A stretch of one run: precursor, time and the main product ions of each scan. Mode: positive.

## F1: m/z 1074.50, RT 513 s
'1050.481': 4871 | '1051.486': 10000 | '1052.483': 3826 | '1053.488': 1197 | '1054.621': 981 | '1055.619': 546 | '1058.409': 2164 | '1059.414': 1836 | '1060.402': 668 | '1069.605': 644 | '1070.619': 1008 | '1071.058': 569 | '1071.564': 711 | '1072.461': 2419

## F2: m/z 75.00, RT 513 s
'53.002': 919 | '53.040': 375 | '55.054': 638 | '59.051': 10000 | '60.048': 978 | '60.082': 442 | '61.039': 3274 | '68.051': 518 | '69.046': 1620 | '70.068': 382 | '71.991': 341 | '72.082': 386 | '72.996': 734 | '73.063': 485

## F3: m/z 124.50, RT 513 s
'58.066': 5635 | '59.050': 3105 | '59.073': 1879 | '65.039': 1730 | '70.066': 1349 | '73.068': 2498 | '77.038': 1447 | '91.055': 1871 | '93.053': 1716 | '114.091': 1312 | '118.087': 10000 | '119.089': 1345 | '120.078': 1382 | '121.029': 2354

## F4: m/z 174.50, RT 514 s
'86.005': 3088 | '88.021': 7974 | '91.052': 1302 | '105.069': 1375 | '120.079': 1406 | '130.031': 10000 | '135.043': 2335 | '143.105': 1372 | '149.021': 5063 | '157.085': 2286 | '162.111': 4626 | '163.040': 2196 | '170.095': 1293 | '171.099': 1361

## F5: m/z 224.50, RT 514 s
'91.057': 1434 | '105.002': 2001 | '129.070': 1989 | '149.025': 7451 | '159.066': 3093 | '161.065': 3337 | '165.056': 2505 | '173.083': 1492 | '177.055': 1602 | '205.160': 10000 | '206.165': 2118 | '216.165': 1603 | '219.176': 1654 | '220.186': 4019

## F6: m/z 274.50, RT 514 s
'121.029': 474 | '136.077': 1010 | '149.025': 10000 | '150.027': 1045 | '205.074': 1776 | '206.085': 320 | '268.064': 403

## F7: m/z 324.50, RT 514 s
'89.059': 563 | '120.081': 10000 | '121.084': 1057 | '133.087': 756 | '166.086': 989 | '177.114': 365 | '296.185': 399 | '313.157': 3105 | '314.159': 1082 | '316.182': 336

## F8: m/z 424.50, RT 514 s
'89.059': 5156 | '133.086': 8496 | '175.103': 4192 | '207.031': 6143 | '295.110': 4893 | '388.256': 4326 | '399.245': 4385 | '405.182': 6362 | '407.164': 6133 | '409.191': 5767 | '413.250': 10000 | '414.252': 4875 | '415.260': 6333 | '416.211': 5552

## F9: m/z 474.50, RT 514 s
'89.061': 5654 | '133.087': 9370 | '341.019': 10000 | '429.093': 5190 | '435.252': 7051 | '445.126': 9653 | '446.125': 4487 | '452.292': 3706 | '453.215': 4319 | '455.246': 4529 | '457.272': 5850 | '459.285': 5552 | '460.295': 4202 | '461.297': 7402

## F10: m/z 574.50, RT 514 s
'120.081': 4607 | '133.086': 2360 | '177.089': 5713 | '324.157': 1730 | '547.336': 5610 | '548.339': 1628 | '564.362': 10000 | '565.230': 4514 | '565.366': 3298 | '565.731': 2705 | '566.364': 1606 | '569.313': 5420 | '572.363': 2020 | '572.868': 1677

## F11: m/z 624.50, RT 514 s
'89.061': 1049 | '133.087': 2952 | '177.114': 1639 | '587.330': 1185 | '591.361': 6733 | '592.363': 2590 | '593.366': 861 | '604.359': 1517 | '608.387': 10000 | '609.392': 5542 | '610.394': 1792 | '613.344': 6553 | '614.347': 1910 | '615.344': 676

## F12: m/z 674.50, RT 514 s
'175.108': 1187 | '289.153': 1489 | '418.195': 1279 | '489.232': 2698 | '652.413': 2661 | '653.337': 1913 | '655.285': 3311 | '655.784': 2452 | '656.288': 1201 | '666.275': 1560 | '666.777': 1299 | '669.313': 10000 | '670.317': 2991 | '671.312': 1643

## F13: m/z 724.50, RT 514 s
'713.338': 10000 | '714.344': 3691 | '715.343': 1887 | '716.348': 543

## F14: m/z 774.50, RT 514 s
'751.458': 4417 | '752.450': 5093 | '752.800': 4900 | '757.365': 10000 | '758.374': 5894 | '759.362': 3918 | '761.471': 9785 | '761.808': 8857 | '762.141': 6763 | '762.471': 4426 | '766.470': 7051 | '766.802': 8613 | '767.134': 9829 | '767.474': 8213

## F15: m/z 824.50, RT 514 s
'794.494': 6660 | '798.488': 5674 | '798.824': 5522 | '799.161': 4836 | '799.485': 5430 | '803.829': 7798 | '804.160': 10000 | '804.489': 8452 | '807.479': 4614 | '808.492': 9092 | '809.498': 4680 | '811.483': 5767 | '816.489': 5103 | '824.498': 4668

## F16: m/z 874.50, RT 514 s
'841.183': 979 | '841.512': 1074 | '850.519': 1238 | '855.513': 1155 | '861.314': 1544 | '862.492': 984 | '863.432': 1715 | '864.025': 1516 | '864.408': 10000 | '865.414': 5615 | '866.416': 2168 | '869.509': 1106 | '872.529': 1866 | '872.871': 1022

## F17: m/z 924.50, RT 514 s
'902.368': 10000 | '903.375': 4097 | '904.371': 2668 | '905.542': 1248 | '907.459': 4551 | '908.461': 2245 | '910.520': 1256 | '914.540': 1209 | '915.222': 1093 | '915.552': 1345 | '919.568': 1176 | '920.470': 6943 | '921.461': 6128 | '922.447': 2776

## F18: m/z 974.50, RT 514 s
'936.335': 1779 | '951.480': 10000 | '952.488': 5068 | '953.362': 5127 | '953.466': 3672 | '954.366': 2722 | '957.539': 2395 | '958.535': 2766 | '959.389': 4316 | '959.553': 2380 | '960.400': 2012 | '960.571': 1970 | '962.466': 2595 | '965.539': 2524

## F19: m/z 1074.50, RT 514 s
'1050.481': 5815 | '1051.480': 10000 | '1052.483': 4072 | '1053.483': 1707 | '1054.615': 1202 | '1055.635': 1064 | '1058.403': 1976 | '1059.408': 1718 | '1060.404': 802 | '1069.112': 539 | '1070.107': 504 | '1070.614': 921 | '1071.308': 493 | '1072.463': 2849

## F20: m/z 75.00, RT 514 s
'53.003': 1345 | '53.037': 693 | '55.054': 530 | '57.033': 535 | '58.871': 567 | '59.052': 10000 | '60.051': 1567 | '60.081': 1196 | '61.033': 3013 | '65.037': 720 | '69.045': 2032 | '70.068': 1195 | '72.086': 812 | '72.999': 814

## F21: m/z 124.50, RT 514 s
'55.056': 1322 | '58.065': 6787 | '59.050': 3801 | '59.073': 1925 | '65.038': 3225 | '69.069': 1356 | '70.066': 2330 | '72.080': 1653 | '73.065': 2302 | '77.037': 2095 | '91.053': 1584 | '118.086': 10000 | '121.030': 1602 | '122.097': 2144

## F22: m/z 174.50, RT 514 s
'67.055': 1108 | '79.052': 1172 | '86.005': 2009 | '88.021': 6187 | '130.032': 10000 | '131.034': 1129 | '135.043': 2324 | '135.100': 1486 | '149.025': 4241 | '156.079': 1542 | '162.114': 3643 | '163.039': 1825 | '163.119': 1522 | '171.105': 1085

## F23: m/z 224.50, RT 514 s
'91.054': 1460 | '105.000': 1571 | '119.088': 1469 | '129.070': 2050 | '149.024': 6489 | '159.066': 2681 | '161.064': 1742 | '177.057': 1687 | '203.141': 1466 | '205.158': 10000 | '206.161': 1746 | '207.167': 1638 | '217.108': 2378 | '220.181': 2476

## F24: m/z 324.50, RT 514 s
'89.058': 1060 | '103.055': 328 | '120.081': 10000 | '121.083': 1261 | '133.086': 1073 | '166.086': 849 | '177.112': 594 | '296.182': 471 | '313.155': 2812 | '314.159': 929 | '316.182': 406 | '318.198': 892 | '318.701': 401

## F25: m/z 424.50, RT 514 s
'89.057': 8066 | '133.085': 8330 | '149.021': 4680 | '207.034': 5532 | '221.082': 5493 | '235.108': 4780 | '295.106': 5254 | '341.012': 4973 | '403.178': 4712 | '407.167': 4724 | '409.185': 6304 | '410.235': 4739 | '413.241': 8960 | '415.255': 10000

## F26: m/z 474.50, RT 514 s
'89.060': 6875 | '133.086': 10000 | '177.113': 4016 | '341.017': 9424 | '429.089': 5337 | '435.249': 4360 | '445.117': 7334 | '446.122': 3555 | '451.193': 4690 | '453.207': 3945 | '455.232': 3376 | '457.270': 7041 | '459.278': 4534 | '461.302': 3311

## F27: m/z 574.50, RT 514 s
'120.081': 3789 | '133.087': 1984 | '177.089': 5972 | '324.155': 2159 | '547.333': 5361 | '548.341': 1750 | '564.361': 10000 | '565.229': 4812 | '565.362': 2937 | '565.731': 2595 | '569.318': 4001 | '570.328': 1885 | '572.365': 3264 | '572.865': 1766

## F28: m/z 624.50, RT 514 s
'89.060': 1226 | '133.087': 2659 | '177.114': 1593 | '587.332': 1205 | '591.362': 7114 | '592.367': 2864 | '593.370': 768 | '604.357': 1531 | '608.387': 10000 | '609.391': 5947 | '610.393': 1984 | '613.343': 6460 | '614.348': 1959 | '615.330': 931

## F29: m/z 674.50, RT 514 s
'133.087': 2000 | '289.154': 1499 | '489.234': 2208 | '635.388': 3817 | '652.413': 8139 | '653.415': 4586 | '654.419': 1474 | '655.284': 2657 | '655.785': 1905 | '657.369': 4203 | '666.276': 1502 | '669.313': 10000 | '670.318': 2801 | '671.314': 1635

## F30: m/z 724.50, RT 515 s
'713.335': 10000 | '714.341': 3508 | '715.338': 1948 | '716.335': 567

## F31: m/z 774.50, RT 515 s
'752.312': 3591 | '752.454': 4026 | '752.802': 2998 | '753.447': 3501 | '757.362': 10000 | '758.370': 7529 | '761.467': 7129 | '761.802': 5723 | '762.137': 5718 | '762.458': 4197 | '766.466': 3459 | '766.801': 5518 | '767.139': 8188 | '767.472': 6890

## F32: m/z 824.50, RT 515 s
'801.382': 10000 | '802.386': 4248 | '803.380': 3198 | '803.823': 6733 | '804.158': 6650 | '804.488': 7114 | '804.826': 4456 | '807.478': 3267 | '808.494': 5713 | '808.998': 3511 | '809.486': 2927 | '811.491': 3992 | '816.486': 3411 | '821.340': 3401

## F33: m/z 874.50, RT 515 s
'854.495': 937 | '855.505': 1185 | '861.322': 1118 | '863.425': 2167 | '863.524': 1061 | '864.026': 1335 | '864.405': 10000 | '865.416': 5239 | '866.407': 1940 | '868.492': 966 | '869.500': 1625 | '871.526': 920 | '872.018': 1136 | '872.520': 2354

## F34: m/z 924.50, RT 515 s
'902.369': 10000 | '903.376': 4834 | '904.375': 1936 | '904.539': 1323 | '905.546': 1593 | '907.457': 4907 | '908.460': 2827 | '914.556': 1729 | '915.233': 1359 | '919.569': 1526 | '920.096': 1824 | '920.474': 7979 | '921.456': 8027 | '922.462': 3921

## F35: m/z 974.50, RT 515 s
'951.474': 10000 | '952.486': 4951 | '953.366': 4993 | '953.472': 2759 | '954.361': 2314 | '957.539': 2457 | '958.550': 2683 | '959.391': 3831 | '959.554': 3254 | '960.094': 1720 | '960.560': 2058 | '961.578': 1958 | '962.463': 1766 | '965.544': 1887

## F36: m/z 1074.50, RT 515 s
'1050.476': 5732 | '1051.473': 10000 | '1052.476': 4302 | '1053.484': 1462 | '1054.617': 1323 | '1055.628': 806 | '1056.629': 823 | '1058.404': 2325 | '1059.400': 1466 | '1060.416': 828 | '1069.606': 948 | '1070.608': 975 | '1071.553': 851 | '1072.465': 2517

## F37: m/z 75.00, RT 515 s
'53.001': 1318 | '55.053': 1061 | '56.052': 497 | '58.064': 932 | '59.050': 10000 | '60.048': 964 | '60.080': 407 | '61.033': 1672 | '69.044': 1979 | '70.066': 358 | '72.085': 446 | '72.999': 488 | '73.064': 325

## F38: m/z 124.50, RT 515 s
'55.054': 1953 | '58.064': 7485 | '59.050': 4863 | '59.072': 2374 | '65.038': 4255 | '72.080': 2566 | '73.065': 4438 | '77.040': 2260 | '78.032': 1812 | '90.059': 1478 | '91.053': 2184 | '118.087': 10000 | '119.087': 1494 | '121.027': 2842

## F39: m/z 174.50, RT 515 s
'73.065': 1593 | '86.006': 2251 | '88.022': 7017 | '130.033': 10000 | '134.063': 1329 | '135.045': 1549 | '149.025': 4136 | '157.084': 1370 | '162.055': 1595 | '162.111': 5122 | '163.039': 2145 | '163.126': 1324 | '166.086': 1498 | '170.099': 1978

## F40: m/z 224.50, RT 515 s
'77.039': 2517 | '93.072': 1844 | '105.001': 2247 | '120.080': 1936 | '121.064': 1663 | '145.098': 1951 | '149.023': 10000 | '159.067': 3184 | '165.054': 1991 | '205.158': 9028 | '209.155': 1722 | '217.104': 2018 | '220.181': 3528 | '222.114': 1708

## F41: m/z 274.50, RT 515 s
'121.026': 473 | '136.075': 646 | '147.109': 308 | '149.022': 10000 | '150.027': 1021 | '205.075': 1787 | '268.060': 341

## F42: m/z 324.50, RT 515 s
'73.029': 312 | '89.060': 1758 | '120.081': 10000 | '121.085': 1199 | '133.085': 2360 | '166.086': 1003 | '177.111': 1415 | '221.137': 605 | '265.165': 327 | '296.183': 442 | '313.156': 2727 | '314.157': 817 | '318.196': 2290 | '318.694': 765

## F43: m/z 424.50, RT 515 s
'89.060': 7031 | '133.088': 10000 | '149.025': 4805 | '177.114': 4741 | '207.036': 4961 | '221.080': 4119 | '295.107': 4983 | '297.103': 5713 | '405.160': 4600 | '409.196': 5381 | '410.130': 4148 | '413.245': 3813 | '415.253': 6885 | '421.170': 3962

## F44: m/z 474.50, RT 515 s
'89.060': 4011 | '133.085': 6685 | '147.065': 3420 | '221.085': 3171 | '341.016': 10000 | '342.020': 3550 | '369.126': 3196 | '429.087': 6660 | '445.121': 7119 | '446.122': 3240 | '457.267': 5874 | '459.283': 3882 | '461.292': 3110 | '465.778': 3264

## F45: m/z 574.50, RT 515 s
'120.081': 3247 | '133.086': 2048 | '177.089': 5010 | '547.338': 5547 | '548.341': 1451 | '560.334': 1390 | '564.360': 10000 | '565.230': 4380 | '565.364': 3330 | '565.728': 2087 | '569.318': 3860 | '570.338': 1826 | '572.364': 3130 | '572.865': 2140

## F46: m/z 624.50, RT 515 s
'89.060': 1000 | '133.087': 2585 | '177.113': 1655 | '587.330': 1050 | '591.361': 6704 | '592.366': 2622 | '593.363': 646 | '604.361': 1326 | '605.362': 682 | '608.387': 10000 | '609.393': 5332 | '610.391': 1665 | '613.343': 5151 | '614.349': 1683

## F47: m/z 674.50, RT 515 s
'133.086': 2597 | '177.112': 1937 | '489.232': 1731 | '635.386': 6850 | '636.390': 2650 | '652.411': 10000 | '653.416': 7025 | '654.418': 2418 | '655.283': 2645 | '655.784': 2064 | '657.369': 6293 | '658.375': 2095 | '669.312': 6987 | '670.317': 2247

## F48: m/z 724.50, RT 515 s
'713.336': 10000 | '714.342': 3914 | '715.339': 1941 | '716.340': 729

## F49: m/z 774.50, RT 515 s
'752.459': 3804 | '757.359': 10000 | '758.368': 3308 | '759.377': 3323 | '761.466': 5112 | '761.802': 5781 | '762.130': 4404 | '762.475': 3142 | '763.435': 3525 | '766.467': 3018 | '766.807': 4673 | '767.135': 5845 | '767.470': 6553 | '768.812': 2981

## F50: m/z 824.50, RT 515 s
'794.499': 3306 | '798.493': 3977 | '798.833': 4016 | '801.392': 10000 | '802.389': 5239 | '803.830': 6284 | '804.160': 6899 | '804.495': 5732 | '804.833': 3135 | '805.476': 3386 | '808.495': 5161 | '811.485': 3743 | '816.478': 3889 | '824.488': 3088

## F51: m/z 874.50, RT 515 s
'841.186': 1152 | '850.526': 1464 | '854.502': 1035 | '855.506': 1102 | '861.330': 1329 | '862.501': 1433 | '863.475': 2896 | '864.029': 1458 | '864.415': 10000 | '865.415': 4973 | '866.414': 1793 | '869.513': 1359 | '872.531': 1805 | '872.869': 1167

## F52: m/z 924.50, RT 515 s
'902.364': 10000 | '903.371': 4524 | '904.370': 2383 | '905.549': 1995 | '906.536': 1729 | '907.454': 5112 | '908.448': 2615 | '910.535': 1481 | '914.518': 1741 | '915.557': 2007 | '919.562': 2428 | '920.464': 8149 | '921.455': 7129 | '922.450': 3770

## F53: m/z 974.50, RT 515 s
'951.483': 10000 | '952.483': 5571 | '953.359': 5708 | '953.489': 2754 | '954.095': 1917 | '954.362': 3521 | '957.556': 2468 | '958.536': 1648 | '959.391': 2764 | '959.550': 3113 | '960.080': 1542 | '960.397': 1854 | '960.588': 2135 | '961.576': 1904

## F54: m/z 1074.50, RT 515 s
'1050.480': 4917 | '1051.476': 10000 | '1052.487': 3896 | '1053.486': 1204 | '1054.626': 1017 | '1058.407': 1711 | '1059.398': 1522 | '1060.426': 717 | '1069.595': 542 | '1070.610': 600 | '1071.052': 837 | '1071.289': 522 | '1071.561': 536 | '1072.453': 2434

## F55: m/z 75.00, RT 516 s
'50.017': 406 | '53.002': 1401 | '56.051': 386 | '57.036': 353 | '58.879': 498 | '59.050': 10000 | '60.048': 576 | '60.083': 690 | '61.037': 1661 | '65.041': 333 | '69.045': 1469 | '72.044': 350 | '72.082': 1058 | '72.997': 443

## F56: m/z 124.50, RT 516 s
'58.065': 8599 | '59.047': 4355 | '59.070': 2021 | '65.038': 2566 | '70.064': 2004 | '72.079': 1326 | '73.063': 2386 | '77.037': 1572 | '91.056': 1182 | '109.010': 1458 | '114.089': 1449 | '118.085': 10000 | '119.089': 1223 | '121.030': 1364

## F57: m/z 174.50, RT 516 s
'84.959': 1522 | '86.006': 2781 | '88.022': 7271 | '105.068': 1289 | '130.032': 10000 | '131.037': 1826 | '135.045': 2352 | '135.105': 1458 | '149.023': 4307 | '157.090': 1604 | '162.054': 2832 | '162.114': 3848 | '163.041': 1967 | '172.109': 1304

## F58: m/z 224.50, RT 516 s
'69.072': 2108 | '77.038': 2369 | '120.080': 6846 | '145.099': 2778 | '147.118': 2115 | '149.024': 10000 | '159.067': 2175 | '161.063': 2059 | '165.054': 2507 | '177.056': 2209 | '177.125': 2162 | '205.158': 9956 | '206.164': 1915 | '220.183': 2312

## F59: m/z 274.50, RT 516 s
'121.028': 569 | '136.075': 547 | '149.022': 10000 | '150.026': 1185 | '205.076': 1307

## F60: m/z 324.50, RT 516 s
'89.059': 2078 | '103.055': 485 | '120.081': 10000 | '121.084': 1561 | '133.086': 3589 | '155.099': 526 | '166.086': 1104 | '177.113': 2036 | '221.140': 898 | '296.183': 603 | '313.156': 2944 | '314.158': 993 | '318.198': 3293 | '318.700': 1271

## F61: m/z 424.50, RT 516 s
'89.059': 6318 | '133.087': 8311 | '149.024': 4309 | '177.106': 3521 | '185.119': 3601 | '221.086': 3850 | '295.104': 3687 | '341.019': 3665 | '405.163': 5981 | '407.170': 5786 | '409.192': 4683 | '413.235': 7500 | '415.253': 10000 | '421.183': 3616

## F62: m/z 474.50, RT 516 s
'89.059': 6074 | '133.085': 7798 | '341.015': 9624 | '369.124': 4392 | '429.086': 7847 | '435.249': 4141 | '445.119': 9009 | '446.125': 4172 | '453.215': 3828 | '457.266': 10000 | '457.766': 4331 | '459.279': 5732 | '461.294': 4233 | '465.775': 4414

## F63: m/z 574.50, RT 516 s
'120.082': 3347 | '133.087': 2264 | '177.089': 4329 | '547.334': 4329 | '548.339': 1255 | '555.281': 1078 | '560.328': 1099 | '564.360': 10000 | '565.227': 2622 | '565.366': 2947 | '565.729': 1235 | '569.311': 2595 | '572.365': 3086 | '572.865': 2385

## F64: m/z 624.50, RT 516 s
'89.060': 972 | '133.087': 2460 | '177.113': 1641 | '587.328': 1188 | '591.361': 6543 | '592.364': 2499 | '593.362': 710 | '604.357': 1476 | '608.385': 10000 | '609.392': 5356 | '610.183': 820 | '610.392': 1818 | '613.345': 4243 | '614.346': 1688

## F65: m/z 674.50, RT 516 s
'133.087': 2715 | '177.114': 1768 | '489.235': 1551 | '635.388': 7656 | '636.391': 2664 | '652.413': 10000 | '653.417': 7059 | '654.420': 2736 | '655.284': 2392 | '655.785': 1824 | '657.371': 5727 | '658.377': 1660 | '669.314': 4307 | '670.315': 1537

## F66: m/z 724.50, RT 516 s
'713.334': 10000 | '714.339': 3479 | '715.336': 1836 | '716.339': 632

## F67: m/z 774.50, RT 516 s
'752.447': 4390 | '757.363': 10000 | '758.367': 5103 | '759.362': 3894 | '761.469': 7227 | '761.798': 5640 | '762.138': 4441 | '762.466': 3799 | '763.442': 3743 | '766.804': 8198 | '767.137': 7319 | '767.473': 5234 | '771.465': 4084 | '771.800': 4006

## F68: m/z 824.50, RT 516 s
'795.005': 2125 | '798.837': 2566 | '801.394': 10000 | '802.397': 3857 | '803.399': 3040 | '803.831': 4248 | '804.161': 4998 | '804.495': 4883 | '804.836': 2817 | '808.492': 3840 | '809.503': 2612 | '816.486': 2725 | '817.493': 2297 | '824.493': 2457

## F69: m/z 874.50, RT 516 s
'840.860': 1274 | '841.184': 1126 | '850.531': 1377 | '855.515': 1245 | '861.334': 1616 | '863.429': 1456 | '863.515': 1360 | '864.033': 1091 | '864.417': 10000 | '865.410': 4822 | '866.421': 1539 | '868.505': 1212 | '872.536': 2074 | '872.876': 1569

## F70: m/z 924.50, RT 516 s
'902.368': 10000 | '903.373': 5000 | '904.373': 2274 | '905.547': 2156 | '907.455': 4824 | '908.460': 3147 | '914.561': 1935 | '914.891': 2202 | '915.561': 2028 | '919.563': 2039 | '920.074': 2213 | '920.467': 8921 | '921.458': 8203 | '922.452': 3357

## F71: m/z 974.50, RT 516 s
'951.477': 10000 | '951.912': 1650 | '952.482': 4583 | '953.361': 3665 | '953.482': 2493 | '957.549': 1984 | '958.044': 1639 | '958.528': 2281 | '959.382': 2839 | '959.549': 1908 | '960.396': 1617 | '960.556': 1978 | '962.463': 2126 | '971.560': 1774

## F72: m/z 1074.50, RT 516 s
'1050.479': 5195 | '1051.480': 10000 | '1052.484': 3647 | '1053.496': 1069 | '1054.635': 831 | '1055.621': 534 | '1058.402': 1359 | '1059.401': 1343 | '1060.416': 596 | '1060.600': 528 | '1062.615': 450 | '1070.616': 667 | '1071.557': 607 | '1072.465': 1689

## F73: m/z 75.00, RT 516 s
'53.002': 1683 | '53.038': 1421 | '55.053': 652 | '58.065': 887 | '59.049': 10000 | '60.052': 1783 | '60.083': 549 | '60.988': 623 | '61.038': 2080 | '68.049': 874 | '69.043': 3171 | '70.065': 1339 | '72.043': 597 | '72.996': 1212

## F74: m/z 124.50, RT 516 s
'55.054': 1527 | '58.065': 8384 | '59.049': 4333 | '65.038': 3147 | '70.065': 2008 | '72.081': 2644 | '73.063': 2345 | '77.040': 3108 | '80.050': 1633 | '91.054': 2505 | '108.080': 1537 | '118.086': 10000 | '120.082': 1753 | '121.029': 2382

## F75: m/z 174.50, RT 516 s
'77.038': 1646 | '86.005': 2542 | '88.020': 6836 | '130.031': 10000 | '135.042': 2839 | '135.102': 1826 | '139.050': 1609 | '149.022': 5176 | '149.119': 1716 | '157.089': 1924 | '162.055': 1884 | '162.112': 4268 | '163.037': 1840 | '169.093': 2030

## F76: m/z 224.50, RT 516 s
'93.068': 1781 | '111.116': 1791 | '120.081': 6313 | '129.069': 2006 | '145.101': 1714 | '149.023': 9194 | '159.065': 3711 | '165.054': 1903 | '177.057': 1969 | '205.161': 10000 | '206.163': 2942 | '217.107': 1997 | '219.174': 1644 | '220.178': 3601

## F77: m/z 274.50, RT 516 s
'121.030': 466 | '136.077': 590 | '149.024': 10000 | '150.027': 1171 | '205.076': 1747

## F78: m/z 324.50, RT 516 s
'89.061': 2900 | '120.082': 10000 | '121.084': 1191 | '133.087': 3672 | '155.100': 867 | '166.089': 1225 | '177.114': 2734 | '199.126': 938 | '221.141': 1366 | '296.187': 917 | '313.157': 3833 | '314.159': 1246 | '318.199': 5034 | '318.701': 1700

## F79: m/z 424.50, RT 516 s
'89.059': 8389 | '133.085': 10000 | '149.023': 5244 | '185.115': 5234 | '221.084': 6597 | '295.101': 6753 | '399.250': 5928 | '400.215': 4707 | '407.166': 6255 | '407.228': 4336 | '409.184': 5552 | '413.245': 6924 | '415.253': 9351 | '416.239': 5288

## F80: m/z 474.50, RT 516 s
'89.060': 4751 | '133.086': 6860 | '177.111': 3152 | '341.020': 10000 | '429.088': 4685 | '445.119': 6533 | '451.202': 3362 | '453.217': 3052 | '457.265': 7280 | '457.765': 3081 | '459.278': 4949 | '461.297': 3086 | '465.781': 3064 | '466.281': 2703

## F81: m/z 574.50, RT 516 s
'120.082': 3486 | '133.087': 2201 | '177.089': 5493 | '324.157': 1763 | '547.336': 4778 | '548.341': 2130 | '564.361': 10000 | '565.231': 5254 | '565.365': 3635 | '565.728': 3655 | '566.236': 1964 | '569.320': 3831 | '572.367': 4431 | '572.870': 2527

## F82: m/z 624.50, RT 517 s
'89.061': 1048 | '133.086': 2416 | '177.113': 1576 | '587.331': 920 | '591.360': 6421 | '592.362': 2351 | '604.354': 1420 | '605.352': 675 | '608.385': 10000 | '609.390': 4917 | '610.186': 1003 | '610.394': 1643 | '613.343': 3318 | '614.345': 1219

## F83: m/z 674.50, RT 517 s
'133.086': 2806 | '177.113': 1988 | '489.231': 1284 | '635.385': 7429 | '636.391': 2751 | '652.411': 10000 | '653.414': 6744 | '654.420': 2770 | '655.282': 1907 | '655.781': 1450 | '657.368': 7159 | '658.374': 2296 | '669.311': 4169 | '670.313': 1499

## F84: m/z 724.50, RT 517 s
'713.337': 10000 | '714.342': 3079 | '715.340': 1848 | '716.338': 684 | '719.410': 362

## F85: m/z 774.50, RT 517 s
'751.441': 2651 | '752.457': 2649 | '757.363': 10000 | '758.371': 3928 | '761.473': 4573 | '761.808': 3926 | '762.144': 2418 | '762.468': 2781 | '765.463': 2483 | '766.477': 2507 | '766.804': 3433 | '767.144': 4043 | '767.468': 4475 | '771.804': 2334

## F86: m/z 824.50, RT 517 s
'798.490': 1932 | '798.830': 1979 | '801.388': 10000 | '802.395': 4907 | '803.387': 2715 | '803.824': 4209 | '804.162': 4792 | '804.490': 5352 | '805.159': 2014 | '806.477': 2180 | '807.487': 1945 | '808.498': 2925 | '812.490': 2377 | '816.493': 2639

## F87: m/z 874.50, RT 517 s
'841.183': 1548 | '841.520': 1467 | '850.037': 1070 | '850.515': 1410 | '854.496': 1476 | '861.322': 1326 | '863.424': 1740 | '864.026': 1497 | '864.412': 10000 | '865.415': 4695 | '866.405': 1786 | '871.527': 1106 | '872.539': 1986 | '872.867': 1735

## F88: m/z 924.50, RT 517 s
'902.363': 10000 | '903.362': 5068 | '904.371': 2253 | '905.540': 2358 | '906.552': 2135 | '907.447': 5229 | '914.888': 3020 | '915.227': 3181 | '915.555': 3105 | '916.535': 2316 | '919.559': 3054 | '920.468': 9111 | '921.452': 6855 | '922.438': 3145

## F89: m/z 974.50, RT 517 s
'950.533': 1442 | '951.474': 10000 | '952.253': 1372 | '952.476': 4006 | '953.353': 2729 | '953.471': 3391 | '954.357': 1963 | '957.536': 2285 | '958.541': 1876 | '959.387': 2515 | '959.540': 2080 | '960.389': 1591 | '960.569': 1527 | '962.447': 1394

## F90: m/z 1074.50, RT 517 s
'1050.478': 4680 | '1051.483': 10000 | '1052.485': 3574 | '1053.486': 1619 | '1054.629': 1160 | '1055.635': 756 | '1057.640': 594 | '1058.418': 1801 | '1059.395': 1383 | '1060.423': 801 | '1061.617': 537 | '1069.617': 938 | '1070.610': 1027 | '1072.459': 2268

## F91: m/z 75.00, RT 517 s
'51.023': 874 | '53.001': 1429 | '53.039': 492 | '55.054': 701 | '56.048': 609 | '57.056': 620 | '59.049': 10000 | '60.045': 1060 | '61.038': 1272 | '65.039': 873 | '69.044': 3862 | '70.063': 625 | '71.990': 518 | '72.998': 692

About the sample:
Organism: Homo sapiens
MS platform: TripleTOF 5600+
Study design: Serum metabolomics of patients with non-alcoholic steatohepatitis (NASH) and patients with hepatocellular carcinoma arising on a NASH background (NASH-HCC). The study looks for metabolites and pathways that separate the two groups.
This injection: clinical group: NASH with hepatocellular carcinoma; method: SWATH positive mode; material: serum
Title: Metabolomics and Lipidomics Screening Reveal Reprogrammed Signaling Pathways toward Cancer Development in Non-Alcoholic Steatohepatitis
